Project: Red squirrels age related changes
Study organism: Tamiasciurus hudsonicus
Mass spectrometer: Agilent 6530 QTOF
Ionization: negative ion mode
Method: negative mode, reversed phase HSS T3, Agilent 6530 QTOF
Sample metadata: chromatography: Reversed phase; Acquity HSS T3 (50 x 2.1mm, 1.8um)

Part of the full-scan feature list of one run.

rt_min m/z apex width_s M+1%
0.65 646.795 2.0e3 3 -
0.66 450.926 9.6e3 4 -
0.66 955.969 6.7e3 9 -
0.66 737.024 5.3e3 4 -
0.66 154.886 5.0e3 6 -
0.66 372.967 4.0e3 4 -
0.66 466.900 3.8e3 3 -
0.66 752.999 3.2e3 4 -
0.66 794.990 2.8e3 4 -
0.66 490.882 2.2e3 3 -
0.66 430.923 2.1e3 3 -
0.67 155.005 2.5e3 3 -
0.68 985.170 8.1e3 3 33
0.68 811.124 2.5e3 4 -
0.69 979.163 6.2e3 5 40
0.69 995.135 1.6e3 6 -
0.70 763.062 4.0e3 3 -
0.70 885.109 3.1e3 3 -
0.71 857.115 9.5e3 3 30
0.71 763.054 5.3e3 3 -
0.71 695.094 5.1e3 3 -
0.71 977.078 4.1e3 2 -
0.71 879.099 3.8e3 3 -
0.71 544.037 2.4e3 4 -
0.72 955.092 6.4e3 2 -
0.72 634.996 6.1e3 2 -
0.72 757.048 6.0e3 3 -
0.72 835.132 5.2e3 4 -
0.72 735.064 3.9e3 3 -
0.72 613.004 2.2e3 3 -
0.73 937.202 3.4e3 9 34
0.73 623.118 2.3e3 3 -
0.73 422.988 1.6e3 4 -
0.74 658.056 5.4e3 4 -
0.76 958.182 6.1e3 11 65
0.77 645.091 3.2e3 8 60
0.77 951.164 2.8e3 9 37
0.77 703.125 2.6e3 9 -
0.77 583.171 1.9e3 4 -
0.77 727.104 1.8e3 12 -
0.77 574.095 1.5e3 3 -
0.77 726.109 3.2e3 8 -
0.77 922.231 3.1e3 8 23
0.77 913.208 2.7e3 8 36
0.77 944.209 1.9e3 10 28
0.78 417.081 1.8e3 7 -
0.78 273.073 1.8e3 7 -
0.78 352.999 1.7e3 6 -
0.78 981.148 1.6e3 7 61
0.78 209.063 1.6e3 8 -
0.78 669.051 1.5e3 9 -
0.79 950.156 3.3e3 9 -
0.79 225.061 3.2e3 3 -
0.79 289.037 2.2e3 3 -
0.79 647.081 1.8e3 5 -
0.81 315.045 8.3e3 10 16
0.81 972.137 5.5e3 11 74
0.81 487.080 5.2e3 6 24
0.81 387.012 1.6e3 7 -
0.82 133.013 4.0e3 7 -
0.82 644.104 3.3e3 9 -
0.82 658.066 6.9e3 11 -
0.82 413.032 1.5e3 14 -
0.84 126.997 1.0e4 4 -
0.84 643.108 8.5e3 10 -
0.84 186.999 6.4e3 5 -
0.84 557.020 1.5e3 5 -
0.85 329.037 8.0e3 10 -
0.85 96.967 7.6e3 12 -
0.86 218.065 6.3e3 4 -
0.86 217.027 6.2e3 11 -
0.86 344.997 5.9e3 12 -
0.86 308.095 5.1e3 5 -
0.86 985.169 2.5e3 6 -
0.87 240.048 1.1e4 4 12
0.87 164.011 8.9e3 4 -
0.87 257.076 7.7e3 3 -
0.87 308.098 5.8e3 4 -
0.87 665.091 4.1e3 8 -
0.87 166.009 3.3e3 4 -
0.87 486.071 2.9e3 4 -
0.87 226.011 2.6e3 4 -
0.87 247.990 2.6e3 3 -
0.87 187.990 2.6e3 3 -
0.87 659.069 2.5e3 11 -
0.87 146.044 1.7e3 4 -
0.87 135.029 1.5e3 12 -
0.87 185.993 7.8e3 4 -
0.87 318.045 2.0e3 5 -
0.87 680.047 1.9e3 9 65
0.87 464.088 1.6e3 4 -
0.88 351.020 3.7e3 9 -
0.88 687.073 2.2e3 8 37
0.88 693.081 2.1e3 10 36
0.88 296.060 1.7e3 4 -
0.89 671.100 5.0e3 14 27
0.89 454.998 2.5e3 8 -
0.89 371.022 2.3e3 9 -
0.89 112.039 2.0e3 6 -
0.89 320.061 1.7e3 6 -
0.89 769.071 1.5e3 7 -
0.89 395.000 1.4e3 5 -
0.90 433.016 5.4e3 9 16
0.90 116.070 5.2e3 4 -
0.90 393.005 3.8e3 7 -
0.90 190.027 1.5e3 7 -
0.91 112.986 6.4e3 7 -
0.91 412.037 2.6e3 12 -
0.92 180.065 7.3e3 7 11
0.92 101.024 3.2e3 5 -
0.92 225.060 2.9e3 7 -
0.92 116.035 3.9e3 5 -
0.92 161.045 1.4e3 16 -
0.93 157.011 7.0e3 6 -
0.93 817.148 1.7e3 8 52
0.93 281.046 1.5e3 5 -
0.93 519.047 1.4e3 7 -
0.94 243.061 6.1e3 5 17
0.94 503.073 6.0e3 8 24
0.94 148.979 4.5e3 11 -
0.94 175.021 2.8e3 5 -
0.94 346.053 2.7e3 3 -
0.94 826.454 1.7e3 3 -
0.94 862.430 1.6e3 3 54
0.95 189.040 5.9e3 4 -
0.95 119.035 5.1e3 13 -
0.95 208.975 4.1e3 12 -
0.95 148.043 2.7e3 9 -
0.95 258.999 2.7e3 12 -
0.95 525.054 2.6e3 6 -
0.95 188.054 1.9e3 4 -
0.95 796.167 1.6e3 15 36
0.95 343.051 1.5e3 4 -
0.96 224.979 9.0e3 6 -
0.96 160.060 4.2e3 5 -
0.96 226.977 3.4e3 6 -
0.96 270.959 2.7e3 7 -
0.96 205.033 2.5e3 5 -
0.96 202.999 2.5e3 6 -
0.96 497.064 2.1e3 10 20
0.96 414.989 2.0e3 8 -
0.96 333.090 1.5e3 5 -
0.97 286.971 6.4e3 6 -
0.97 115.003 3.9e3 4 -
0.97 202.040 2.3e3 5 -
0.97 391.045 2.2e3 3 -
0.97 521.063 2.0e3 15 -
0.97 336.992 1.9e3 3 -
0.97 250.975 3.0e3 8 -
0.97 325.015 2.8e3 4 -
0.97 547.036 1.6e3 6 -
0.98 403.010 6.2e3 5 18
0.98 133.050 2.6e3 5 -
0.98 717.082 2.6e3 6 31
0.98 373.004 1.6e3 5 -
0.98 185.054 1.5e3 5 -
0.99 571.038 6.0e3 5 28
0.99 601.044 2.9e3 10 25
0.99 133.047 2.9e3 5 -
0.99 931.091 1.6e3 6 -
1.00 695.101 6.5e3 7 26
1.00 617.019 2.3e3 6 -
1.00 579.061 2.0e3 11 25
1.00 315.042 1.6e3 6 -
1.01 397.001 4.8e3 6 25
1.01 611.012 2.6e3 6 -
1.01 663.000 2.1e3 9 23
1.01 739.063 1.8e3 4 30
1.01 124.014 1.5e3 8 -
1.01 785.047 1.4e3 6 38
1.02 500.979 3.7e3 7 16
1.02 549.055 3.2e3 13 25
1.02 565.029 2.0e3 7 -
1.02 885.112 1.4e3 6 35
1.02 96.961 8.0e3 5 -
1.02 623.026 5.5e3 4 19
1.02 265.986 2.3e3 5 -
1.02 669.010 2.0e3 5 31
1.02 479.002 1.6e3 7 -
1.02 589.022 1.6e3 3 -
1.03 87.008 2.5e3 6 -
1.03 221.065 2.0e3 6 -
1.03 193.147 1.7e3 6 -
1.05 435.954 4.6e3 4 -
1.06 613.018 5.7e3 5 26
1.06 435.959 4.6e3 6 -
1.06 656.990 4.2e3 8 -
1.06 194.026 3.0e3 7 -
1.07 635.008 1.0e4 6 25
1.07 855.030 5.1e3 5 32
1.07 849.014 2.5e3 5 29
1.07 871.000 2.5e3 5 -
1.07 423.002 2.0e3 6 20
1.07 772.012 1.7e3 7 54
1.07 326.943 1.5e3 9 -
1.07 524.979 1.1e4 5 14
1.07 741.082 4.5e3 9 29
1.07 833.044 2.5e3 3 29
1.07 719.099 2.3e3 5 26
1.07 540.952 2.1e3 5 -
1.07 754.959 1.5e3 3 -
1.07 955.085 1.5e3 5 -
1.08 558.002 3.8e3 11 32
1.08 738.990 3.4e3 4 -
1.08 760.969 2.3e3 4 28
1.08 877.005 1.8e3 3 42
1.08 525.980 1.5e3 7 -
1.08 757.053 1.5e3 10 35
1.09 331.027 8.4e3 4 13
1.09 442.982 3.3e3 10 -
1.09 546.961 2.9e3 6 -
1.09 73.029 2.7e3 5 -
1.09 625.042 1.9e3 8 -
1.10 448.991 4.7e3 4 14
1.10 213.001 3.9e3 6 9
1.10 387.018 2.8e3 11 -
1.10 353.009 1.8e3 5 -
1.11 259.006 5.7e3 7 13
1.11 229.032 1.5e3 5 -
1.12 270.960 5.2e3 7 -
1.12 147.028 4.8e3 5 -
1.12 332.952 3.8e3 7 -
1.12 174.976 2.6e3 5 -
1.12 135.030 2.0e3 4 -
1.12 272.957 1.8e3 7 -
1.12 549.054 1.7e3 7 -
1.12 280.989 1.8e3 8 -
1.13 157.011 4.2e3 14 -
1.13 236.970 1.6e3 6 -
1.15 146.982 3.7e3 14 -
1.15 208.975 2.7e3 13 -
1.15 433.016 2.2e3 14 -
1.16 411.034 4.4e3 16 -
1.17 185.054 1.6e3 6 -
1.17 205.034 1.5e3 5 -
1.17 164.947 3.1e3 14 -
1.17 148.980 1.5e3 13 -
1.18 195.810 1.5e3 11 -
1.19 329.037 1.8e3 23 -
1.20 225.061 3.0e3 31 -
1.22 196.022 6.6e3 6 13
1.22 85.030 4.1e3 12 -
1.22 308.097 2.2e3 7 22
1.22 197.807 2.0e3 11 -
1.22 364.026 1.4e3 7 -
1.22 185.994 8.0e3 6 -
1.22 247.985 4.7e3 5 -
1.22 187.995 3.3e3 6 -
1.22 164.011 2.4e3 5 -
1.23 257.077 2.8e3 4 -
1.25 133.050 2.2e3 7 -
1.26 102.956 1.5e3 11 -
1.26 174.967 1.4e3 5 -
1.27 115.003 1.6e3 4 -
1.28 160.061 4.0e3 5 -
1.28 188.003 1.5e3 5 -
1.29 155.013 2.6e3 5 -
1.30 151.026 8.7e3 5 7
1.32 199.072 4.0e3 7 -
1.32 216.091 1.5e3 4 -
1.33 240.022 2.7e3 6 -
1.33 331.028 1.8e3 7 25
1.33 315.045 1.8e3 17 -
1.34 248.053 8.5e3 10 17
1.34 383.122 7.3e3 4 25
1.34 238.025 7.2e3 8 -
1.34 216.041 5.2e3 6 -
1.34 236.970 4.0e3 5 -
1.34 185.007 3.4e3 5 -
1.34 300.016 3.1e3 8 -
1.34 176.974 2.5e3 6 -
1.34 218.039 2.0e3 5 -
1.34 441.081 2.0e3 5 -
1.34 188.055 1.9e3 6 -
1.34 360.129 1.8e3 8 -
1.35 174.978 7.1e3 5 -
1.35 73.030 5.8e3 4 -
1.35 320.074 3.6e3 4 22
1.35 257.032 3.4e3 3 -
1.35 316.041 1.7e3 11 -
1.35 196.960 1.4e3 5 -
1.36 463.150 2.3e3 4 -
1.37 361.090 3.6e3 4 -
1.37 219.080 4.2e3 5 17
1.38 289.068 8.4e3 6 12
1.38 347.110 2.7e3 5 -
1.38 341.033 1.7e3 7 -
1.39 260.025 4.8e3 6 16
1.39 205.035 2.4e3 7 -
1.39 317.051 1.5e3 5 -
1.39 244.065 1.5e3 11 -
1.42 154.920 2.2e3 26 -
1.43 197.028 1.8e3 3 -
1.44 147.029 1.1e4 5 -
1.44 849.470 1.9e3 5 44
1.44 885.446 1.7e3 4 53
1.46 92.928 1.4e3 14 -
1.47 315.048 1.6e3 6 -
1.48 267.098 2.0e3 7 -
1.50 232.028 3.2e3 6 -
1.51 221.066 8.7e3 4 -
1.51 188.003 5.2e3 8 -
1.51 199.074 1.7e3 4 -
1.52 197.066 4.4e3 11 -
1.53 256.116 7.0e3 11 -
1.53 131.090 4.9e3 11 -
1.53 203.049 3.1e3 6 -
1.53 283.102 2.9e3 8 -
1.53 324.104 1.6e3 11 -
1.53 317.047 1.5e3 11 -
1.53 389.185 1.5e3 6 -
1.53 213.011 1.5e3 12 -
1.54 160.998 1.1e4 15 -
1.54 229.069 1.0e4 4 12
1.54 162.996 4.4e3 7 -
1.54 177.034 3.1e3 11 -
1.54 311.136 2.0e3 5 -
1.55 253.092 6.9e3 12 14
1.55 283.104 2.7e3 14 -
1.55 239.021 2.0e3 7 -
1.55 311.134 1.8e3 6 -
1.55 290.936 1.6e3 4 -
1.55 73.030 1.5e3 4 -
1.56 205.036 4.8e3 7 12
1.56 338.181 2.0e3 8 -
1.56 174.077 1.6e3 5 -
1.56 310.148 1.5e3 9 -
1.57 161.042 5.7e3 14 -
1.57 258.145 1.8e3 6 -
1.59 334.115 1.4e3 9 -
1.60 188.045 4.5e3 12 -
1.60 247.039 2.1e3 3 -
1.60 250.034 1.7e3 4 -
1.61 260.045 1.5e3 5 -
1.61 351.149 1.5e3 7 -
1.62 283.161 3.4e3 11 -
1.62 147.065 2.6e3 7 -
1.62 266.061 2.3e3 13 -
1.62 165.037 2.3e3 11 -
1.62 255.960 2.2e3 11 -
1.62 290.930 1.5e3 4 -
1.62 257.957 1.5e3 11 -
1.63 162.838 1.0e4 64 -
1.63 226.074 1.8e3 11 -
1.64 199.072 3.8e3 8 15
1.67 161.988 4.7e3 8 -
1.67 129.019 2.3e3 20 -
1.72 197.051 4.6e3 6 -
1.72 128.053 3.3e3 10 -
1.74 197.808 2.3e3 17 -
1.74 384.047 1.8e3 11 -
1.74 195.810 1.7e3 21 -
1.79 140.988 1.7e3 11 -
1.81 222.989 3.8e3 6 -
1.81 227.904 1.8e3 9 -
1.82 229.069 8.6e3 4 14
1.82 207.083 1.5e3 3 -
1.84 286.073 7.2e3 4 -
1.84 264.091 3.3e3 4 20
1.85 219.001 1.6e3 4 -
1.86 205.035 3.0e3 5 -
1.87 144.066 2.4e3 5 -
1.87 267.095 2.3e3 5 -
1.89 256.031 2.3e3 8 -
1.89 284.909 2.0e3 7 -
1.89 601.333 1.8e3 4 28
1.89 290.001 1.6e3 8 -
1.90 219.999 5.4e3 7 -
1.90 279.992 3.8e3 8 -
1.90 340.106 2.9e3 7 -
1.90 187.026 2.5e3 17 -
1.90 312.101 2.5e3 4 -
1.90 345.071 1.9e3 6 -
1.90 286.912 1.5e3 5 -
1.91 182.045 4.7e3 7 11
1.91 411.058 2.9e3 5 21
1.91 410.992 2.8e3 5 -
1.91 401.035 2.4e3 6 -
1.91 374.051 1.7e3 8 -
1.91 412.991 1.5e3 6 -
1.92 198.018 4.9e3 7 -
1.92 131.035 2.9e3 13 -
1.92 526.110 1.4e3 5 -
1.92 320.885 4.2e3 8 13
1.92 287.913 2.8e3 9 -
1.92 258.022 1.8e3 8 -
1.92 272.056 1.7e3 8 -
1.92 324.879 1.4e3 8 -
1.93 285.916 4.0e3 10 -
1.93 296.018 3.4e3 8 -
1.98 157.007 2.2e3 8 -
2.01 102.957 1.5e3 20 -
2.06 204.981 3.8e3 9 -
2.07 164.836 3.3e3 65 -
2.07 157.011 1.7e3 10 -
2.07 463.231 3.8e3 8 29
2.09 201.124 2.5e3 4 -
2.11 96.965 1.7e3 24 -
2.12 911.884 4.4e3 4 85
2.12 131.034 4.4e3 4 -
